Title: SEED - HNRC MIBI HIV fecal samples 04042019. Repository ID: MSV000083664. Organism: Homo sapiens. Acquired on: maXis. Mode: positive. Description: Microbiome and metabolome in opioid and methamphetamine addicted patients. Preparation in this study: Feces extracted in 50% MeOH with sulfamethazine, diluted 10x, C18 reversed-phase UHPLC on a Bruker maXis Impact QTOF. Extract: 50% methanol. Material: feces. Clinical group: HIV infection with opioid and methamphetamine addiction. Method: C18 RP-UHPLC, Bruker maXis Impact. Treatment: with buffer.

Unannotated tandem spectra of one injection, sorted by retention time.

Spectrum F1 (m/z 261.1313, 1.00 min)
over 30%: 261.131 | 5 to 30%: 151.073, 134.046 | up to 5%: 229.049, 109.050

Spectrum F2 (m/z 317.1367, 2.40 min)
over 30%: 189.089, 151.072 | 5 to 30%: 261.110, 195.093, 190.091, 152.073, 134.047 | up to 5%: 147.065

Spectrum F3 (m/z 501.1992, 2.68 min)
over 30%: 501.197, 393.210 | 5 to 30%: 457.170, 395.134, 394.215, 369.116, 351.107, 325.094, 307.086, 305.157, 287.143, 261.131 | up to 5%: 413.144, 393.158, 370.124, 353.105, 349.183, 331.173, 326.094, 308.080, 289.155, 281.063, 263.055, 243.126, 237.041, 217.107, 199.093, 199.044

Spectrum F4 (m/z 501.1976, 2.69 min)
over 30%: 501.198, 393.210 | 5 to 30%: 457.173, 413.147, 394.215, 369.118, 351.109, 349.183, 325.095, 307.081, 305.156, 287.151 | up to 5%: 439.158, 395.213, 395.134, 375.199, 350.179, 331.171, 326.095, 308.084, 281.067, 263.055, 262.132, 261.130, 243.123, 232.083, 217.108, 199.097

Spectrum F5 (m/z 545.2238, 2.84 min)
over 30%: 545.224, 437.237 | 5 to 30%: 438.239, 413.145, 393.211, 369.119, 351.109, 349.184, 325.097, 307.083 | up to 5%: 502.203, 501.201, 457.173, 439.166, 395.138, 375.195, 352.109, 305.157, 287.147, 261.133, 243.120, 237.039, 136.076, 130.980, 116.068

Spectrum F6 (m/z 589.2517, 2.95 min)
over 30%: 589.251 | 5 to 30%: 501.194, 481.264, 413.147, 369.119, 351.111, 349.181, 325.093, 307.082 | up to 5%: 545.233, 482.266, 463.245, 457.171, 439.171, 437.239, 414.146, 396.146, 395.137, 393.212, 375.194, 308.100, 305.158, 287.147, 281.067, 217.104, 197.046, 155.014

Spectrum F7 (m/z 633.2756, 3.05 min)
over 30%: 633.277 | 5 to 30%: 526.290, 525.291, 457.175, 351.109, 307.084 | up to 5%: 545.228, 481.278, 463.259, 438.233, 419.226, 413.143, 395.134, 393.210, 369.118, 349.189, 331.178, 326.106, 325.091, 305.154, 287.152, 281.073, 243.123, 153.020

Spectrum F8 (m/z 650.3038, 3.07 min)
over 30%: 634.280, 633.276 | 5 to 30%: 635.275, 525.290 | up to 5%: 636.291, 622.020, 545.226, 526.294, 501.199, 481.260, 457.182, 439.154, 413.153, 395.133, 393.213, 387.220, 369.114, 351.112, 325.097, 307.085, 288.098

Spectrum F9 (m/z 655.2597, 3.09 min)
over 30%: 655.258 | 5 to 30%: 635.278, 622.032, 244.129

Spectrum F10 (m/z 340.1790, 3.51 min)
over 30%: 340.174, 323.124, 133.084

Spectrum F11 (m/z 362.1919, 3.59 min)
over 30%: 362.191, 177.113, 133.090, 89.060

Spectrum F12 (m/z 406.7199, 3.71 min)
over 30%: 406.719 | 5 to 30%: 404.213, 281.039, 177.113, 133.085, 89.061 | up to 5%: 405.204, 403.707, 287.135, 277.100, 223.106, 178.118, 166.087, 144.077, 134.088

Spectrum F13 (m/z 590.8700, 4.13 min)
over 30%: 470.268, 345.182, 344.175, 343.168 | 5 to 30%: 469.259, 468.252, 133.087 | up to 5%: 471.271, 346.182, 325.154, 303.173, 285.161, 271.145, 180.104, 177.114, 166.088, 126.091, 102.068, 89.061

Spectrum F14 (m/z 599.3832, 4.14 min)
over 30%: 597.358, 596.355, 471.271, 346.186, 345.183 | 5 to 30%: 472.273, 470.268, 347.189 | up to 5%: 595.350, 473.277, 304.176, 180.104, 177.114, 167.090, 166.088, 133.087, 126.092, 89.061

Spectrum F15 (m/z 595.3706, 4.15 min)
over 30%: 595.370, 471.286, 470.283, 345.194 | 5 to 30%: 346.197, 166.093 | up to 5%: 593.355, 472.289, 347.200, 344.186, 343.179, 327.183, 303.182, 180.109, 126.096

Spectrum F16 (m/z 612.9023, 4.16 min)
over 30%: 492.265, 315.181, 202.092, 177.118, 133.091, 89.063 | 5 to 30%: 596.366, 595.371, 573.358, 509.230, 508.230, 493.269, 470.282, 448.274, 401.151, 383.142, 367.175, 345.197, 327.179, 323.184, 281.173, 265.174, 221.147, 199.134, 190.091, 166.095, 155.104, 148.080, 146.101, 144.082, 131.076, 124.086, 120.083, 102.072, 87.046, 80.058

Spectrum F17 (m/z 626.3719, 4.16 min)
over 30%: 626.371, 623.055 | 5 to 30%: 624.056, 177.118, 166.096, 144.083, 133.090, 89.063 | up to 5%: 623.364, 622.051, 595.364, 593.358, 541.026, 508.230, 470.282, 468.267, 394.984, 344.184, 221.147, 188.110, 155.105, 146.099, 134.095, 131.075, 129.107, 124.086, 102.070, 90.067, 87.047, 80.058, 73.032

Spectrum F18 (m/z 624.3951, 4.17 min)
over 30%: 622.051 | 5 to 30%: 540.026, 133.090 | up to 5%: 558.036, 541.028, 478.006, 476.010, 456.004, 415.989, 413.992, 393.984, 331.967, 221.146, 177.119, 144.083, 124.085, 102.071, 89.063

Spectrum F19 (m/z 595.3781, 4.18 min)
over 30%: 595.377, 471.291, 470.288, 345.198 | 5 to 30%: 472.294, 346.201, 166.095 | up to 5%: 347.205, 344.190, 327.189, 303.185, 180.111, 126.098

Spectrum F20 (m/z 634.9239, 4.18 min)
over 30%: 177.121, 133.092, 89.064 | 5 to 30%: 633.326, 514.251, 508.238, 401.160, 383.148, 221.149, 178.125, 175.106, 166.099, 155.106, 144.084, 124.087, 102.072, 87.048 | up to 5%: 611.355, 569.341, 523.299, 509.244, 481.281, 384.151, 353.235, 345.168, 309.209, 265.176, 201.135, 188.112, 168.116, 146.100, 136.082, 134.095, 131.077, 80.059, 73.032

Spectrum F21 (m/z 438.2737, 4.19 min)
over 30%: 177.121, 133.093, 89.064 | 5 to 30%: 435.246, 277.107, 233.081, 221.146, 178.123, 174.081, 166.099, 152.065, 144.084, 134.097, 124.085, 87.050, 80.058

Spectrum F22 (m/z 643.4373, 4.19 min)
over 30%: 177.121, 144.084, 133.092, 89.064 | 5 to 30%: 221.149, 210.128, 188.112, 178.124, 166.099, 155.106, 124.085, 102.071, 87.048 | up to 5%: 419.251, 331.184, 309.208, 265.179, 243.161, 226.130, 199.133, 175.104, 159.106, 146.101, 134.094, 131.076, 129.109, 120.085, 117.097

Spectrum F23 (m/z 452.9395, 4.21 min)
over 30%: 177.117, 144.082, 133.090, 89.062 | 5 to 30%: 437.247, 391.205, 375.215, 331.181, 277.103, 233.077, 221.145, 199.098, 196.089, 189.048, 188.108, 166.095

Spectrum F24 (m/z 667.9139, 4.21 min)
over 30%: 177.117, 144.081, 133.090, 89.063 | 5 to 30%: 265.173, 221.145, 210.123, 199.131, 188.108, 178.121, 175.102, 166.095, 155.104, 146.098, 134.092, 131.073, 124.085, 102.070, 87.046 | up to 5%: 232.133, 129.107, 122.068, 117.095, 90.066

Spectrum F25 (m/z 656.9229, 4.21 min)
over 30%: 177.117, 133.089, 89.062 | 5 to 30%: 265.172, 221.144, 199.129, 178.124, 166.098, 155.104, 144.081, 134.094, 131.074, 124.084, 102.070, 87.047, 73.031 | up to 5%: 655.363, 569.337, 479.262, 393.222, 391.210, 223.163, 200.145, 175.099, 168.111, 129.103, 117.094, 90.065

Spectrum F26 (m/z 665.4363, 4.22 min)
over 30%: 177.117, 144.080, 133.089, 89.062 | 5 to 30%: 622.038, 221.144, 199.132, 188.108, 166.094, 155.102, 146.097, 134.092, 124.085, 102.069, 87.047 | up to 5%: 657.379, 611.337, 309.201, 265.169, 254.147, 232.135, 219.128, 210.121, 183.124, 182.089, 175.100, 131.074, 128.957, 117.095, 80.058, 73.031

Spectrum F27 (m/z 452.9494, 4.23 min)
over 30%: 432.343, 177.115, 133.088, 89.060 | 5 to 30%: 437.243, 435.227, 433.351, 431.340, 393.217, 303.142, 287.150, 188.106, 166.092, 144.078, 134.092, 124.083, 117.088, 102.070, 87.045, 80.056, 73.030 | up to 5%: 419.235

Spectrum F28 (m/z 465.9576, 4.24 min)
over 30%: 177.115, 144.078, 133.088, 89.061 | 5 to 30%: 437.243, 375.206, 349.186, 331.178, 233.075, 221.138, 218.103, 210.118, 196.088, 188.106, 178.120, 174.075, 166.094, 134.091, 124.082, 102.070

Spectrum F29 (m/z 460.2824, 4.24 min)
over 30%: 177.114, 133.088, 89.062 | 5 to 30%: 453.221, 437.250, 435.231, 349.190, 284.144, 221.141, 218.099, 199.096, 196.089, 195.130, 188.108, 180.105, 166.091, 145.017, 144.078, 102.069, 90.064, 87.044, 80.056, 73.027

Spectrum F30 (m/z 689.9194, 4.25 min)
over 30%: 177.116, 133.088, 89.061 | 5 to 30%: 265.169, 232.133, 221.143, 210.119, 199.126, 188.106, 178.116, 166.092, 146.096, 144.079, 134.093, 131.073, 129.105, 124.083, 102.068, 90.063, 87.046 | up to 5%: 657.372, 569.319, 239.148, 167.093, 159.092, 155.102, 117.094

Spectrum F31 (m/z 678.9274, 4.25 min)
over 30%: 177.114, 133.088, 89.061 | 5 to 30%: 431.341, 430.339, 331.174, 221.140, 178.120, 173.131, 166.092, 155.103, 146.095, 144.078, 131.072, 129.104, 124.081, 120.084, 113.064, 102.071, 87.049, 86.099

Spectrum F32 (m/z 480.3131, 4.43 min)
over 30%: 480.314, 382.349, 380.332 | 5 to 30%: 478.302, 401.372, 400.353, 398.338, 383.351, 381.337, 359.163 | up to 5%: 402.374

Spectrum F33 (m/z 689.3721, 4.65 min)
over 30%: 689.372 | up to 5%: 209.119, 166.095, 165.094, 129.103, 122.067, 121.065, 84.081

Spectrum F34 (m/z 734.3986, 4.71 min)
over 30%: 734.403 | 5 to 30%: 129.103, 86.096

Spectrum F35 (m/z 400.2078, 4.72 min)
over 30%: 397.332 | 5 to 30%: 400.212, 398.335, 165.089, 147.080, 133.085, 121.066, 91.055

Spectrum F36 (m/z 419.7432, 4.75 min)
over 30%: 295.093, 277.083, 127.035 | 5 to 30%: 402.174, 278.092, 233.081, 147.081, 121.065, 89.061

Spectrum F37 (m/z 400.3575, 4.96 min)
over 30%: 400.355, 398.342

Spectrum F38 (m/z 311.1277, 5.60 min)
over 30%: 311.127, 142.939 | 5 to 30%: 309.258, 213.166, 201.164, 162.102, 161.131, 145.103

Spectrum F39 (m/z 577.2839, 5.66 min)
over 30%: 311.127 | 5 to 30%: 313.126, 312.131, 142.939 | up to 5%: 352.158, 329.140, 291.147, 289.145, 144.935

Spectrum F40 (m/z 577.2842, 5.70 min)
over 30%: 311.128 | 5 to 30%: 313.127, 312.131, 142.939 | up to 5%: 329.138, 291.143, 289.144
